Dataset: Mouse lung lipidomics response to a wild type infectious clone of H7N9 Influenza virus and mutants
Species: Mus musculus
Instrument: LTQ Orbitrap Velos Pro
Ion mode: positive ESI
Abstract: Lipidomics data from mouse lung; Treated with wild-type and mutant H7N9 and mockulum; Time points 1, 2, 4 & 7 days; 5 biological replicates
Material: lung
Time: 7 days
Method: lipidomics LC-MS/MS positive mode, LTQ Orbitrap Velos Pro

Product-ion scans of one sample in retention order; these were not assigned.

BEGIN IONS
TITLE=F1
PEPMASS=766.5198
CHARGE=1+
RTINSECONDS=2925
184.001 24
623.611 9
624.627 14
625.596 100
707.644 6
END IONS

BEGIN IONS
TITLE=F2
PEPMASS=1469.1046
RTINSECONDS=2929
732.643 17
733.632 53
734.654 100
735.611 84
736.623 55
737.662 18
747.684 7
748.637 14
749.663 11
750.645 8
917.780 4
918.717 6
919.751 5
1410.175 7
END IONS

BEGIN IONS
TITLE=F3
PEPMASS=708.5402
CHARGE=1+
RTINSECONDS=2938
184.072 100
185.076 25
186.076 12
END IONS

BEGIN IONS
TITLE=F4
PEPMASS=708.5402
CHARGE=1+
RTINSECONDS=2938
184.005 100
185.015 29
186.006 14
END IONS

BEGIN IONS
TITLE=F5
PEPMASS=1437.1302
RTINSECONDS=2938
704.685 9
705.620 67
719.708 6
732.621 97
733.520 9
746.678 12
915.638 100
916.689 12
917.758 8
END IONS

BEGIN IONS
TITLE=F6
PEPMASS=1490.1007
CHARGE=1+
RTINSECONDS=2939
706.602 5
707.671 6
732.634 89
733.593 7
746.639 15
756.643 5
757.774 9
758.662 100
772.651 16
782.684 4
783.729 8
784.646 5
915.615 5
941.672 7
1431.239 7
END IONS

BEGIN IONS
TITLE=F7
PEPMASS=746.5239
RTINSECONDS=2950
184.037 100
184.879 5
198.052 54
362.265 39
364.277 22
383.282 8
385.289 6
549.682 10
563.553 6
622.583 35
686.475 7
687.560 30
728.612 22
END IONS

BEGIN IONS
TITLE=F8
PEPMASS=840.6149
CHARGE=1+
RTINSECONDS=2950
655.624 100
699.596 21
782.636 30
END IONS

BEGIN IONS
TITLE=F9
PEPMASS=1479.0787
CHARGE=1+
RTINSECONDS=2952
732.618 42
733.678 4
746.613 9
747.624 12
748.614 100
749.447 6
762.598 8
1421.253 13
END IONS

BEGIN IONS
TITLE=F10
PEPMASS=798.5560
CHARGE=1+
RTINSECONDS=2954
184.042 85
478.477 7
613.624 9
614.637 6
615.574 6
738.575 27
739.601 28
780.638 100
END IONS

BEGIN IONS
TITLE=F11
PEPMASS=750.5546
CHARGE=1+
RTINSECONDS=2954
184.043 100
185.041 15
186.026 7
392.346 5
567.637 4
609.644 5
690.610 6
691.612 16
732.600 44
END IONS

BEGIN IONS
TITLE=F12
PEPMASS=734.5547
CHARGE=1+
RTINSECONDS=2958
183.997 100
185.012 27
185.995 11
END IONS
